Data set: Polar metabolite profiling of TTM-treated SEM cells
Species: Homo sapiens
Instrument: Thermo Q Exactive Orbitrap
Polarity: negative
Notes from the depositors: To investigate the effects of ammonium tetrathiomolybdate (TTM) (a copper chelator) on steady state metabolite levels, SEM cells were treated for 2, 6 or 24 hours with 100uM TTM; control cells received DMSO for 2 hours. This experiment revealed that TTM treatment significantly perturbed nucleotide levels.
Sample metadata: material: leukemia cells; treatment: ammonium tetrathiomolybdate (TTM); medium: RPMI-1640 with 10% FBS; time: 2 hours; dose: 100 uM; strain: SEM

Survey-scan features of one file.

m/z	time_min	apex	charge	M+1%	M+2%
173.957	16.68	9.2e5	-	-	-
154.947	16.70	2.2e6	-	-	-
232.924	16.70	1.5e6	-	-	-
253.994	16.80	2.3e5	-	-	-
392.863	16.84	2.4e5	-	-	-
88.988	16.88	3.1e6	-	-	-
257.981	16.88	1.5e6	-	-	-
152.988	16.88	3.9e5	-	-	-
394.986	16.88	3.3e5	-	-	-
138.985	16.88	2.2e5	-	-	-
416.946	16.88	2.2e5	-	-	-
236.105	16.88	2.1e5	-	-	-
313.023	16.90	1.1e6	-	-	-
288.949	16.90	7.4e5	-	-	-
217.035	16.90	7.4e5	-	-	-
307.989	16.90	7.3e5	1	25	-
210.972	16.90	7.2e5	-	-	-
283.011	16.90	4.7e5	-	-	-
259.984	16.90	4.5e5	-	-	-
239.003	16.90	3.8e5	-	-	-
293.051	16.90	3.7e5	-	-	-
276.987	16.90	3.6e5	-	-	-
394.938	16.90	2.9e5	-	-	-
287.953	16.90	2.6e5	-	-	-
316.981	16.90	2.5e5	-	-	-
334.991	16.90	2.2e5	-	-	-
174.954	17.00	6.0e5	-	-	-
233.924	17.00	2.5e5	-	-	-
309.063	17.16	3.3e6	1	9	-
364.991	17.16	2.7e6	1	16	8
278.056	17.16	2.6e6	-	-	-
248.045	17.16	1.4e6	-	-	-
219.031	17.16	9.2e5	-	-	-
257.981	17.16	8.8e5	1	12	-
308.067	17.16	8.1e5	-	-	-
210.972	17.16	6.9e5	-	-	-
217.035	17.16	6.6e5	-	-	-
293.051	17.16	3.8e5	-	-	-
239.003	17.16	2.8e5	-	-	-
339.074	17.16	2.5e5	-	-	-
316.981	17.16	2.5e5	-	-	-
334.991	17.16	2.4e5	-	-	-
307.047	17.16	2.1e5	-	-	-
137.034	17.16	2.1e5	-	-	-
313.022	17.18	3.7e5	-	-	-
396.969	17.20	3.6e5	-	-	-
237.124	17.24	8.0e5	-	-	-
105.019	17.26	2.7e6	-	-	-
169.098	17.26	2.2e5	-	-	-
350.975	17.28	5.7e5	1	16	13
165.092	17.34	2.5e5	-	-	-
239.140	17.46	4.2e5	-	-	-
252.998	17.46	3.7e5	-	-	-
105.019	17.48	2.9e6	-	-	-
249.042	17.58	2.8e6	-	-	-
309.063	17.58	2.3e6	-	-	-
278.056	17.58	1.6e6	-	-	-
257.981	17.58	1.2e6	-	-	-
88.988	17.58	9.8e5	-	-	-
217.035	17.58	8.3e5	-	-	-
248.045	17.58	7.9e5	-	-	-
293.051	17.58	5.9e5	-	-	-
219.031	17.58	5.6e5	-	-	-
308.067	17.58	5.6e5	-	-	-
259.984	17.58	4.8e5	-	-	-
239.003	17.58	3.5e5	-	-	-
416.946	17.58	2.5e5	-	-	-
137.036	17.58	2.5e5	-	-	-
201.051	17.58	2.4e5	-	-	-
247.045	17.58	2.4e5	-	-	-
128.035	17.60	1.3e6	-	-	-
121.029	17.72	8.2e5	-	-	-
250.947	17.72	3.7e5	-	-	-
314.886	17.72	2.7e5	-	-	-
116.928	17.74	6.6e5	-	-	-
268.993	17.74	3.7e5	-	-	-
105.019	17.78	2.5e6	-	-	-
279.052	17.80	1.2e6	-	-	-
249.042	17.80	7.6e5	-	-	-
309.063	17.80	3.5e5	-	-	-
278.056	17.80	3.1e5	-	-	-
257.981	17.80	2.9e5	-	-	-
172.970	17.80	2.5e5	-	-	-
217.035	17.80	2.4e5	-	-	-
248.045	17.80	2.0e5	-	-	-
96.977	17.86	3.7e5	-	-	-
188.020	17.90	3.5e5	-	-	-
105.019	18.00	2.1e6	-	-	-
128.035	18.04	1.3e6	-	-	-
244.905	18.06	3.3e5	-	-	-
204.913	18.06	2.3e5	-	-	-
105.019	18.08	2.6e6	-	-	-
279.052	18.08	8.3e5	-	-	-
249.042	18.08	4.9e5	-	-	-
257.981	18.08	3.7e5	-	-	-
88.988	18.10	1.2e6	-	-	-
210.972	18.10	3.5e5	-	-	-
145.014	18.12	7.7e5	-	-	-
146.966	18.12	3.7e5	-	-	-
310.877	18.14	2.5e5	-	-	-
350.870	18.16	2.6e5	-	-	-
416.841	18.16	2.5e5	-	-	-
144.975	18.20	1.2e6	-	-	-
105.019	18.24	2.4e6	-	-	-
80.012	18.26	3.1e6	-	-	-
171.960	18.28	1.8e6	-	-	-
279.052	18.30	8.8e5	-	-	-
257.981	18.30	7.3e5	-	-	-
123.902	18.30	2.6e5	-	-	-
165.040	18.32	2.6e6	-	-	-
364.990	18.32	2.1e6	1	18	5
416.946	18.32	8.1e5	-	-	-
259.984	18.32	3.3e5	-	-	-
396.970	18.32	3.0e5	-	-	-
82.974	18.34	2.3e5	-	-	-
228.942	18.37	4.5e5	-	-	-
966.012	18.37	2.1e5	-	-	-
266.928	18.39	3.2e5	-	-	-
162.952	18.41	9.3e5	-	-	-
895.369	18.41	3.6e5	-	-	-
162.950	18.43	4.7e5	-	-	-
100.989	18.43	3.0e5	-	-	-
683.441	18.43	2.5e5	-	-	-
232.924	18.45	7.6e5	-	-	-
101.989	18.45	4.8e5	-	-	-
456.939	18.45	4.1e5	-	-	-
188.930	18.45	3.6e5	-	-	-
185.971	18.45	3.4e5	-	-	-
408.883	18.45	3.0e5	-	-	-
81.015	18.45	2.5e5	-	-	-
99.043	18.45	2.5e5	-	-	-
188.956	18.45	2.2e5	-	-	-
163.963	18.47	2.0e6	-	-	-
771.746	18.47	1.9e6	-	-	-
484.849	18.47	1.8e6	-	-	-
579.810	18.47	1.8e6	-	-	-
453.849	18.47	1.6e6	-	-	-
560.316	18.47	8.2e5	-	-	-
294.886	18.47	5.8e5	-	-	-
182.004	18.47	5.0e5	-	-	-
182.988	18.47	5.0e5	-	-	-
294.920	18.47	4.7e5	-	-	-
970.683	18.47	4.7e5	-	-	-
580.312	18.47	4.4e5	-	-	-
378.886	18.47	3.9e5	-	-	-
168.973	18.47	3.8e5	-	-	-
873.380	18.47	3.4e5	-	-	-
162.971	18.47	2.5e5	-	-	-
186.972	18.47	2.2e5	-	-	-
813.735	18.47	2.2e5	-	-	-
739.761	18.47	2.2e5	-	-	-
146.024	18.47	2.1e5	-	-	-
632.793	18.49	2.8e6	-	-	-
376.906	18.49	1.9e6	-	-	-
908.709	18.49	1.6e6	-	-	-
293.919	18.49	1.4e6	-	-	-
468.855	18.49	1.1e6	-	-	-
897.706	18.49	8.7e5	-	-	-
864.721	18.49	7.6e5	-	-	-
802.742	18.49	7.5e5	-	-	-
164.978	18.49	6.8e5	-	-	-
465.855	18.49	5.2e5	-	-	-
165.973	18.49	3.9e5	-	-	-
99.006	18.49	3.2e5	-	-	-
100.219	18.49	2.1e5	-	-	-
103.413	18.49	2.1e5	-	-	-
272.921	18.51	3.6e6	1	5	-
204.970	18.51	3.3e6	-	-	-
665.779	18.51	3.0e6	1	15	-
296.919	18.51	2.0e6	-	-	-
758.757	18.51	1.7e6	1	14	13
401.369	18.51	1.7e6	-	-	-
449.860	18.51	1.6e6	-	-	-
416.899	18.51	1.5e6	-	-	-
211.952	18.51	1.5e6	-	-	-
187.955	18.51	1.4e6	-	-	-
489.852	18.51	1.2e6	-	-	-
844.725	18.51	1.1e6	-	-	-
383.889	18.51	1.0e6	-	-	-
399.884	18.51	9.5e5	-	-	-
227.947	18.51	9.3e5	-	-	-
555.825	18.51	8.3e5	-	-	-
789.405	18.51	5.5e5	-	-	-
230.947	18.51	4.8e5	-	-	-
719.264	18.51	4.7e5	-	-	-
84.990	18.51	4.7e5	-	-	-
767.415	18.51	4.1e5	-	-	-
100.001	18.51	3.8e5	-	-	-
244.963	18.51	3.7e5	-	-	-
356.904	18.51	3.6e5	-	-	-
481.886	18.51	3.4e5	-	-	-
845.226	18.51	3.3e5	-	-	-
690.277	18.51	3.1e5	-	-	-
574.819	18.51	3.0e5	-	-	-
588.835	18.51	2.6e5	-	-	-
720.768	18.51	2.6e5	-	-	-
105.019	18.53	3.4e6	-	-	-
256.926	18.53	3.3e6	-	-	-
165.040	18.53	3.1e6	-	-	-
190.955	18.53	3.0e6	-	-	-
309.950	18.53	2.8e6	-	-	-
362.891	18.53	2.2e6	-	-	-
164.964	18.53	1.6e6	-	-	-
364.991	18.53	1.3e6	-	-	-
150.962	18.53	1.3e6	-	-	-
402.883	18.53	1.3e6	-	-	-
359.891	18.53	1.2e6	-	-	-
134.973	18.53	9.2e5	-	-	-
157.012	18.53	7.5e5	-	-	-
243.979	18.53	6.5e5	-	-	-
666.281	18.53	5.8e5	2	77	-
185.976	18.53	5.5e5	-	-	-
82.975	18.53	5.1e5	-	-	-
136.033	18.53	4.6e5	-	-	-
219.968	18.53	4.1e5	-	-	-
246.897	18.53	4.1e5	-	-	-
180.926	18.53	3.9e5	-	-	-
590.814	18.53	3.8e5	-	-	-
352.862	18.53	3.6e5	-	-	-
268.909	18.53	3.5e5	-	-	-
392.854	18.53	3.4e5	-	-	-
152.989	18.53	3.4e5	-	-	-
692.783	18.53	2.8e5	-	-	-
225.968	18.53	2.8e5	-	-	-
315.401	18.53	2.7e5	-	-	-
646.787	18.53	2.6e5	-	-	-
792.243	18.53	2.4e5	2	106	-
335.397	18.53	2.1e5	-	-	-
79.865	18.53	2.1e5	-	-	-
652.790	18.55	3.1e6	1	13	21
685.777	18.55	2.6e6	-	-	-
310.934	18.55	2.4e6	-	-	-
738.758	18.55	2.3e6	-	-	-
348.387	18.55	2.1e6	2	63	-
368.383	18.55	1.8e6	2	76	-
124.001	18.55	1.8e6	-	-	-
253.927	18.55	1.1e6	-	-	-
480.852	18.55	1.0e6	-	-	-
246.942	18.55	8.2e5	-	-	-
163.994	18.55	6.5e5	-	-	-
156.955	18.55	6.0e5	-	-	-
838.059	18.55	5.8e5	-	-	-
686.278	18.55	5.4e5	-	-	-
772.247	18.55	4.6e5	2	86	-
102.990	18.55	4.2e5	-	-	-
522.862	18.55	3.9e5	-	-	-
147.963	18.55	3.8e5	-	-	-
595.817	18.55	3.6e5	-	-	-
898.207	18.55	2.8e5	-	-	-
384.875	18.55	2.8e5	-	-	-
124.983	18.55	2.3e5	-	-	-
505.847	18.55	2.2e5	-	-	-
270.942	18.57	2.7e6	-	-	-
203.986	18.57	2.7e6	-	-	-
237.932	18.57	2.6e6	-	-	-
314.899	18.57	2.3e6	-	-	-
791.742	18.57	1.5e6	1	18	-
877.710	18.57	1.4e6	-	-	-
482.870	18.57	8.5e5	-	-	-
122.970	18.57	8.5e5	-	-	-
526.827	18.57	7.5e5	-	-	-
719.766	18.57	7.2e5	-	-	-
199.955	18.57	3.8e5	-	-	-
180.960	18.57	3.7e5	-	-	-
100.989	18.57	3.6e5	-	-	-
222.926	18.57	3.2e5	-	-	-
696.775	18.57	3.2e5	-	-	-
754.085	18.57	2.9e5	-	-	-
580.812	18.57	2.9e5	-	-	-
138.015	18.57	2.6e5	-	-	-
305.919	18.57	2.5e5	-	-	-
845.727	18.57	2.3e5	-	-	-
91.637	18.57	2.2e5	-	-	-
334.888	18.58	1.2e6	-	-	-
162.966	18.58	8.2e5	-	-	-
295.405	18.58	8.2e5	-	-	-
123.971	18.58	6.6e5	-	-	-
739.260	18.58	5.3e5	-	-	-
983.673	18.58	4.7e5	-	-	-
950.689	18.58	4.2e5	-	-	-
825.228	18.58	4.2e5	-	-	-
633.795	18.58	3.6e5	-	-	-
131.968	18.58	3.2e5	-	-	-
286.890	18.58	3.1e5	-	-	-
91.639	18.58	2.9e5	-	-	-
508.850	18.58	2.7e5	-	-	-
228.927	18.60	1.9e6	-	-	-
613.299	18.60	5.4e5	-	-	-
560.817	18.60	3.6e5	-	-	-
686.779	18.60	3.0e5	-	-	-
138.999	18.60	2.6e5	-	-	-
318.951	18.60	2.0e5	-	-	-
375.922	18.62	7.6e5	-	-	-
124.971	18.62	5.3e5	-	-	-
286.924	18.62	4.0e5	-	-	-
932.695	18.62	3.1e5	-	-	-
306.921	18.62	2.9e5	-	-	-
732.092	18.62	2.8e5	-	-	-
878.210	18.62	2.3e5	-	-	-
372.893	18.62	2.0e5	-	-	-
633.295	18.64	4.8e5	-	-	-
860.049	18.64	4.6e5	-	-	-
683.441	18.64	3.4e5	-	-	-
213.971	18.64	2.2e5	-	-	-
162.954	18.66	1.1e6	-	-	-
278.928	18.66	3.7e5	-	-	-
102.990	18.66	3.2e5	-	-	-
860.383	18.70	2.0e5	-	-	-
335.016	18.72	1.1e6	-	-	-
106.996	18.72	8.9e5	-	-	-
123.999	18.72	6.5e5	-	-	-
226.017	18.72	4.5e5	-	-	-
188.930	18.72	2.9e5	-	-	-
165.040	18.74	1.5e6	-	-	-
200.957	18.76	2.3e5	-	-	-
162.968	18.81	4.6e5	-	-	-
99.009	18.81	3.3e5	-	-	-
116.959	18.83	1.5e6	-	-	-
832.713	18.83	2.6e5	-	-	-
375.869	18.85	6.0e5	-	-	-
620.784	18.85	3.9e5	-	-	-
673.768	18.85	3.6e5	-	-	-
693.763	18.85	3.3e5	-	-	-
746.745	18.85	3.2e5	-	-	-
726.750	18.85	3.2e5	-	-	-
640.780	18.85	3.1e5	-	-	-
799.728	18.85	2.8e5	-	-	-
905.692	18.85	2.3e5	-	-	-
456.834	18.87	1.9e6	-	-	-
408.854	18.87	9.2e5	1	12	-
106.996	18.87	8.8e5	-	-	-
355.872	18.87	7.9e5	1	11	-
840.702	18.87	5.9e5	-	-	-
562.799	18.87	5.8e5	-	-	-
734.736	18.87	4.7e5	-	-	-
199.982	18.87	4.5e5	-	-	-
946.666	18.87	3.2e5	-	-	-
567.801	18.87	3.0e5	-	-	-
681.755	18.87	2.6e5	-	-	-
648.767	18.87	2.0e5	-	-	-
628.772	18.89	7.9e5	-	-	-
335.016	18.89	3.5e5	-	-	-
359.870	18.89	2.7e5	-	-	-
701.750	18.89	2.4e5	-	-	-
522.805	18.91	1.1e6	1	7	8
293.898	18.91	4.6e5	-	-	-
145.014	18.93	5.5e5	-	-	-
856.676	18.93	4.4e5	-	-	-
363.859	18.93	3.4e5	-	-	-
636.758	18.93	2.6e5	-	-	-
119.001	18.93	2.1e5	-	-	-
689.741	18.93	2.0e5	-	-	-
288.895	18.95	4.7e5	-	-	-
644.745	18.95	4.7e5	-	-	-
424.828	18.95	4.4e5	1	23	-
578.773	18.95	3.9e5	-	-	-
750.712	18.95	2.8e5	-	-	-
383.856	18.95	2.7e5	-	-	-
284.898	18.97	8.1e5	-	-	-
180.932	18.99	6.3e5	-	-	-
285.932	18.99	2.7e5	-	-	-
165.040	19.01	2.4e6	-	-	-
432.815	19.01	2.3e6	1	6	12
472.808	19.01	1.1e6	-	-	-
538.779	19.01	7.7e5	-	-	-
660.719	19.01	3.2e5	1	29	25
872.650	19.01	3.0e5	-	-	-
766.685	19.01	2.9e5	-	-	-
652.732	19.01	2.6e5	1	34	-
888.623	19.01	2.0e5	-	-	-
253.905	19.03	3.1e5	-	-	-
594.746	19.03	2.8e5	-	-	-
206.928	19.03	2.5e5	-	-	-
676.695	19.03	2.4e5	-	-	-
72.970	19.05	1.8e6	-	-	-
366.844	19.07	3.0e6	1	4	15
161.957	19.07	5.5e5	-	-	-
554.754	19.07	5.5e5	-	-	-
304.869	19.07	4.4e5	-	-	-
184.929	19.07	4.1e5	-	-	-
269.879	19.07	3.1e5	-	-	-
450.787	19.07	2.5e5	-	-	-
97.984	19.07	2.5e5	-	-	-
95.986	19.09	3.7e6	-	-	-
342.825	19.09	2.0e6	1	4	22
382.818	19.09	1.7e6	1	4	18
448.789	19.09	1.4e6	-	-	-
200.941	19.09	1.2e6	-	-	-
194.908	19.09	1.0e6	-	-	-
156.952	19.09	7.2e5	-	-	-
154.915	19.09	6.8e5	-	-	-
464.763	19.09	5.9e5	-	-	-
140.939	19.09	4.9e5	-	-	-
187.934	19.09	4.7e5	-	-	-
504.755	19.09	4.1e5	-	-	-
119.001	19.09	4.0e5	-	-	-
141.973	19.09	3.9e5	-	-	-
278.851	19.09	3.8e5	-	-	-
272.900	19.09	2.7e5	-	-	-
309.872	19.09	2.6e5	-	-	-
